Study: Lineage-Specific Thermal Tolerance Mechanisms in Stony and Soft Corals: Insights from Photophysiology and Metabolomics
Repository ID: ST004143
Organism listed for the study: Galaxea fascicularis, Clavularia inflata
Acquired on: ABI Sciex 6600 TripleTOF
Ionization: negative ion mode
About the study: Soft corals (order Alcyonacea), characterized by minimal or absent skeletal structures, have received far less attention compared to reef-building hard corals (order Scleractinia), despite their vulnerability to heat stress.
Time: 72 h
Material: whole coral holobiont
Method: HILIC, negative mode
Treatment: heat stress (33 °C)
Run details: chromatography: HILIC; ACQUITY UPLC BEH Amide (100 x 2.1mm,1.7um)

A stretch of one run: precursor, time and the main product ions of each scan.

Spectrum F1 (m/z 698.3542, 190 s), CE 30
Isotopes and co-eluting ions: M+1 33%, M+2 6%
s (>25%) | 217.0019

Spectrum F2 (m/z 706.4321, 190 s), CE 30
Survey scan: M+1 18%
s (>25%) | 466.3311	544.3109	584.3854	632.4092
m (5-25%) | 225.0770	325.1983	347.2466	347.2758	363.2492	365.2498	365.2704	466.3102	544.3394	587.3370	632.3646	646.4393
w (<5%) | 185.1540	600.3882

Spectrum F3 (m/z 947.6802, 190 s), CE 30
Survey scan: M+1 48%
s (>25%) | 466.3301	947.6874

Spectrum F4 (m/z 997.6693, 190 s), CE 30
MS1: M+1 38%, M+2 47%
s (>25%) | 466.3275	516.3217
m (5-25%) | 514.6703	947.6741	997.6641

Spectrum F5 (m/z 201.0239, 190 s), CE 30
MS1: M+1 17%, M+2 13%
s (>25%) | 59.0148

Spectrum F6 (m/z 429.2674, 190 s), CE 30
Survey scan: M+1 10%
s (>25%) | 129.1043	130.0890	385.2253	399.2515
m (5-25%) | 59.0164	90.9367	115.0871	116.0705	212.0519	229.1479	385.2507	411.2626
w (<5%) | 59.0109

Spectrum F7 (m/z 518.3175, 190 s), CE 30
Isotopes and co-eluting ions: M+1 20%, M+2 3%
s (>25%) | 466.3279
m (5-25%) | 468.3385

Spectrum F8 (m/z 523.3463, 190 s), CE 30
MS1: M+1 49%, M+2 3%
s (>25%) | 466.3279
m (5-25%) | 41.9990	485.3161

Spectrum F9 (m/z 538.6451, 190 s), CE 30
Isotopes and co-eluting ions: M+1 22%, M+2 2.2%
s (>25%) | 464.3139

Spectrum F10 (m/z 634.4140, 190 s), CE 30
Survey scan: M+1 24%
s (>25%) | 126.0561	152.9360	153.0664	464.3119	466.3333
m (5-25%) | 141.0201	153.0157	466.3026	509.2606	554.2896	607.4041

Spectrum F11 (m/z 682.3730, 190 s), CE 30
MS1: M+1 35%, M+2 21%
s (>25%) | 201.0242
m (5-25%) | 548.3195
w (<5%) | 503.2568

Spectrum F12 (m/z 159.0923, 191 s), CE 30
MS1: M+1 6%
s (>25%) | 59.0151	69.0325	97.0274
m (5-25%) | 140.9968

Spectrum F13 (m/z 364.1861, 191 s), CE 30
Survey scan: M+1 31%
s (>25%) | 73.0402	164.0780	172.0759	172.1054	186.1244	202.1182	320.1670
m (5-25%) | 194.0487	216.1370

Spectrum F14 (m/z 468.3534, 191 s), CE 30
s (>25%) | 407.2823	466.3301
m (5-25%) | 140.0127	405.2754
w (<5%) | 78.9592	379.2448	406.2751

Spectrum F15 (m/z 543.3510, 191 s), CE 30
s (>25%) | 466.3292	469.3374
m (5-25%) | 61.9886	396.2605	422.2782	467.3365	468.3322	481.3488
w (<5%) | 377.2498

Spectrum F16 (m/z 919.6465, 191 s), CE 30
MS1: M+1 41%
s (>25%) | 438.2972
w (<5%) | 452.2728

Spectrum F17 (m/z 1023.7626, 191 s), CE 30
s (>25%) | 540.3607	541.3703	542.3724	876.6125
m (5-25%) | 395.2545	466.3286	467.3380	468.3275	949.6847
w (<5%) | 421.2697	438.2885	542.3411	902.6277	919.6514	1023.7568

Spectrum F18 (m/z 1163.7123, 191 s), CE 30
s (>25%) | 1043.6836	1103.6726	1103.7075
m (5-25%) | 201.0221	548.3192	682.3627	682.3868	1043.7365
w (<5%) | 540.3659	910.5522	913.5484	984.5908	1103.6064

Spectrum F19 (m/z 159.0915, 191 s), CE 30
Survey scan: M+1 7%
s (>25%) | 59.0147	69.0348	97.0324	123.9036	159.0888

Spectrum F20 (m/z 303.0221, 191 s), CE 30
s (>25%) | 59.0138	122.9658	141.0045	161.0165	203.0200
m (5-25%) | 61.9867	96.0063	117.0197

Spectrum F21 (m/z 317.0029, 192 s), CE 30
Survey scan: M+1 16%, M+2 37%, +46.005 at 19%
s (>25%) | 59.0167	141.0027	159.0139	173.0124	217.0012
m (5-25%) | 115.0237

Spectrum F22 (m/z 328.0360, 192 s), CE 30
s (>25%) | 61.9868	70.0298	73.0140	116.0682	148.0036	162.0209	220.0392
m (5-25%) | 114.9838

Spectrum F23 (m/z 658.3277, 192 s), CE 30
s (>25%) | 176.9803	347.2629	503.2696	548.3051	548.3210	548.3539
m (5-25%) | 152.9984

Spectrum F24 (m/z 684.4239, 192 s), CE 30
s (>25%) | 203.0236	684.4270
m (5-25%) | 201.0278	202.0253	550.3182	640.3970
w (<5%) | 216.9983

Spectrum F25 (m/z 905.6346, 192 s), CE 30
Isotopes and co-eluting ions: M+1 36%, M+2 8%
s (>25%) | 438.2994	466.3224
m (5-25%) | 438.2786

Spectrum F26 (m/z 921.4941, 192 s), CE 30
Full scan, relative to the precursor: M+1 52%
s (>25%) | 903.4919	921.4995
m (5-25%) | 438.2940	440.3021	615.2875	903.4490
w (<5%) | 161.0466	438.3120	438.3208	439.2869	439.3114	641.3138	875.4753	885.4582	885.4928

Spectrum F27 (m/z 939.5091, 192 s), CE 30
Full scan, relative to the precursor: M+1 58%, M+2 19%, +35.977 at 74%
s (>25%) | 881.4721	921.4979	939.5127
m (5-25%) | 641.3169	903.4847
w (<5%) | 615.3052	863.4348	903.5083

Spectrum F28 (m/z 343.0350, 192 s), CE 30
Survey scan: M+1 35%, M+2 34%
s (>25%) | 59.0130	201.0252
m (5-25%) | 157.0339

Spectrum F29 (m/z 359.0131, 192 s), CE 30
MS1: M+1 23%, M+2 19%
s (>25%) | 59.0137	217.0019
m (5-25%) | 133.0350	156.9842	157.0372	173.0122	201.0249
w (<5%) | 201.0403

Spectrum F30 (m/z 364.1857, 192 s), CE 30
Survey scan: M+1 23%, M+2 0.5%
s (>25%) | 58.0299	130.0816	130.0888	131.0669	147.0499	172.1068	216.1367	242.1868	269.1165	320.1606	328.1455	328.1867	328.2015
m (5-25%) | 103.0556	116.0713	172.1200	199.9812	301.1355

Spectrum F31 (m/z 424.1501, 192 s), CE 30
s (>25%) | 189.0670	222.0242	260.0683	394.1476
m (5-25%) | 61.9857	227.1967	260.0794

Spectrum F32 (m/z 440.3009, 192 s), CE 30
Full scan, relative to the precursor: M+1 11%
s (>25%) | 440.3026
m (5-25%) | 379.2462
w (<5%) | 78.9581	140.0142	394.1616

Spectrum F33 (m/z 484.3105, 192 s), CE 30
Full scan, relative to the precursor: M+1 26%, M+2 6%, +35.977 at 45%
s (>25%) | 484.3069
w (<5%) | 130.0868	180.0193	186.1215	200.1330	228.1667	270.2192	272.1580	299.2112	314.1939	371.2185	440.2103

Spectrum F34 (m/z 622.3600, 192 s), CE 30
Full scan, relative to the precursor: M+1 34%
s (>25%) | 548.3168	562.2760
m (5-25%) | 141.0156	237.9796	548.3344
w (<5%) | 540.2509

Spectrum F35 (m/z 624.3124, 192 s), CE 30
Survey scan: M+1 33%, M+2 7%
s (>25%) | 564.2949
m (5-25%) | 237.9780

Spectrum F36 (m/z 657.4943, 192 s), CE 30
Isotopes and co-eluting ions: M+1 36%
s (>25%) | 657.4907
w (<5%) | 124.0164

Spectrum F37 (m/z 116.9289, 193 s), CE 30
s (>25%) | 99.9253

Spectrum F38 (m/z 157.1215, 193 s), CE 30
s (>25%) | 59.0132
m (5-25%) | 61.0179

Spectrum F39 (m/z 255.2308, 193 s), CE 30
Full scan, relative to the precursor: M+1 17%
s (>25%) | 61.9884	255.2322

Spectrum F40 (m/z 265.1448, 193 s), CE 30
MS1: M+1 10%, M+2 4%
s (>25%) | 96.9593	265.1410
m (5-25%) | 59.0145	61.9912
w (<5%) | 150.0283

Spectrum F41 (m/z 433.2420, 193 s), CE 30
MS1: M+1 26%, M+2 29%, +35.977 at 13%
s (>25%) | 87.0574	116.0708	228.1016	263.1485	433.2426

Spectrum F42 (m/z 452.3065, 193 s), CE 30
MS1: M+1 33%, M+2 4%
s (>25%) | 255.2304	452.3121
m (5-25%) | 391.2554	438.2986
w (<5%) | 78.9561	140.0099	151.0527	196.0333	377.2374

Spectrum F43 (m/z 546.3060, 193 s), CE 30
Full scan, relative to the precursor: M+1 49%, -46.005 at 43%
s (>25%) | 438.3010	464.3064	546.3014
m (5-25%) | 221.9998	425.9899	502.2798

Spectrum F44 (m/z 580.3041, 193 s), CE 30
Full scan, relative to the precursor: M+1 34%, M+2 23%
s (>25%) | 520.2868
w (<5%) | 221.9986

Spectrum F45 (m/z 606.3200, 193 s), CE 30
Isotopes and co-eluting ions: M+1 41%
s (>25%) | 546.3022
w (<5%) | 579.3874

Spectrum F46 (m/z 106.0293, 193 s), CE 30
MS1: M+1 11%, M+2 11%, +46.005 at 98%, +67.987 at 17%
s (>25%) | 52.0210

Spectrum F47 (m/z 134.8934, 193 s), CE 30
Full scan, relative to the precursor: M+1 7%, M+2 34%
s (>25%) | 99.9245	99.9370	134.8941

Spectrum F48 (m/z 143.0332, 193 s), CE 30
s (>25%) | 41.0054	59.0138
m (5-25%) | 71.0171

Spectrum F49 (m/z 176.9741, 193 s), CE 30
s (>25%) | 59.0144

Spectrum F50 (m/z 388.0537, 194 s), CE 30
s (>25%) | 205.0612	220.0484	222.0243	315.1127
m (5-25%) | 168.0628	178.0376	224.0184	282.0520

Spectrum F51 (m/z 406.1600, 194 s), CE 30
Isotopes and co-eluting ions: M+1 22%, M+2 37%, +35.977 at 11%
s (>25%) | 75.0101	148.0412	187.1128	205.0668	376.1370	376.1560
m (5-25%) | 59.0139	97.0321	116.0700	148.0460	259.0741
w (<5%) | 61.9880

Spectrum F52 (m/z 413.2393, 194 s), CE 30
s (>25%) | 130.0887
m (5-25%) | 59.0151	87.0562	116.0686	129.0637	129.0686	185.1628	229.1556	312.2645	327.2301	369.2573	369.2758	413.2407
w (<5%) | 327.2408

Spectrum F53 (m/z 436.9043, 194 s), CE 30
s (>25%) | 399.2574
m (5-25%) | 196.0357	376.2159	418.9698
w (<5%) | 61.9897

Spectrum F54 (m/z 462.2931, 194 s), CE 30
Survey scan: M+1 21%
s (>25%) | 399.2627	462.2982
m (5-25%) | 61.9887	176.9822	212.0682	262.1197	355.2624	401.2450	418.2297	432.2460
w (<5%) | 78.9595	129.0674	208.1144	265.2506	394.1439

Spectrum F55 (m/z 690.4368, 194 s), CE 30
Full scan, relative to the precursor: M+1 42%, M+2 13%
s (>25%) | 72.9953	365.2731	539.3313	548.3034	580.3934	584.3788	598.3877	616.3938
m (5-25%) | 347.2585	365.2597	365.2918	379.2889	513.3053	584.3470	598.3991	630.3337

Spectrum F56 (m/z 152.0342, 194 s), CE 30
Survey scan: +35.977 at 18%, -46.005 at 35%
s (>25%) | 121.0277
m (5-25%) | 122.0394

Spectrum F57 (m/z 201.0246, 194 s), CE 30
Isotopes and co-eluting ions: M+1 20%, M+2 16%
s (>25%) | 59.0143

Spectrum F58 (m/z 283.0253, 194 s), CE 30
s (>25%) | 59.0134	182.0684	201.0193
m (5-25%) | 157.0352

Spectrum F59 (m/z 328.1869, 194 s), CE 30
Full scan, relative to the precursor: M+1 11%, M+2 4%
s (>25%) | 242.1942
m (5-25%) | 61.9897	70.0295

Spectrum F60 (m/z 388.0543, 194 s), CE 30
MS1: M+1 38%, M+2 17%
s (>25%) | 205.0644	222.0189	224.0342	298.0196
m (5-25%) | 194.0176	224.0184	328.0302

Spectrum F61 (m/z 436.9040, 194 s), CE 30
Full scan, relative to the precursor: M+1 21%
s (>25%) | 399.2593	401.2595
m (5-25%) | 59.0160	208.1164	255.2316	336.9514
w (<5%) | 376.2472

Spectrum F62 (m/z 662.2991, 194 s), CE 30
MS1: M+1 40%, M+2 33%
s (>25%) | 602.2900	662.2909
m (5-25%) | 519.2508	520.2813	588.3240
w (<5%) | 377.2509	588.3414	626.3402

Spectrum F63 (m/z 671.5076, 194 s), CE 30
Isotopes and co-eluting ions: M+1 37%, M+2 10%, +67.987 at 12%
s (>25%) | 671.5138
m (5-25%) | 671.3246	671.3931	671.4525	671.5547
w (<5%) | 671.4038

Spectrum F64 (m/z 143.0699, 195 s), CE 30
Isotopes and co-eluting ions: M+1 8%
s (>25%) | 59.0152

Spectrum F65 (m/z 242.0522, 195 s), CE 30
s (>25%) | 61.9884

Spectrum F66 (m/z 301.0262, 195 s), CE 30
s (>25%) | 59.0135	115.0270	159.0130	183.0009	198.9943
m (5-25%) | 140.9999	174.9875	199.9873	201.0236
w (<5%) | 96.9588

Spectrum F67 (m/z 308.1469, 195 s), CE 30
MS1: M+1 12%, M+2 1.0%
s (>25%) | 43.0207	61.9872	81.0680
m (5-25%) | 41.0031

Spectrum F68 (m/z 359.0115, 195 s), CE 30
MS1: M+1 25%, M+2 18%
s (>25%) | 59.0133	173.0110	201.0229	217.0029
m (5-25%) | 157.0343
w (<5%) | 258.9566

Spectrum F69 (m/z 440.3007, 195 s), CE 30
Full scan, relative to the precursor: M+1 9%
s (>25%) | 440.3006
m (5-25%) | 379.2509
w (<5%) | 78.9581	140.0110	141.0130	377.2522	378.2259

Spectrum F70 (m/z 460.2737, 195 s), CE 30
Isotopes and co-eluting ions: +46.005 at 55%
s (>25%) | 440.2985	460.2742
m (5-25%) | 61.9935	405.9218

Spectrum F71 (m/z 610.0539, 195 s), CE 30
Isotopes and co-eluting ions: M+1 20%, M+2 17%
s (>25%) | 458.0319	472.0068	502.0175	504.0356	536.3026	550.3227
m (5-25%) | 300.9687	317.2040	363.2471	428.0375	438.2916	460.0113	534.0410	534.0605	536.3251	546.0056	548.0284	610.0603

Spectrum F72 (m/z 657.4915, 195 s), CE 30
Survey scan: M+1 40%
s (>25%) | 657.4938
w (<5%) | 124.0155	577.2414

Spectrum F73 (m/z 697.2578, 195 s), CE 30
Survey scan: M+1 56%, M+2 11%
s (>25%) | 601.2691	631.2796	637.2604	657.4937
m (5-25%) | 661.2925	697.2590

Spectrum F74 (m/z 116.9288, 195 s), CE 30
s (>25%) | 99.9276
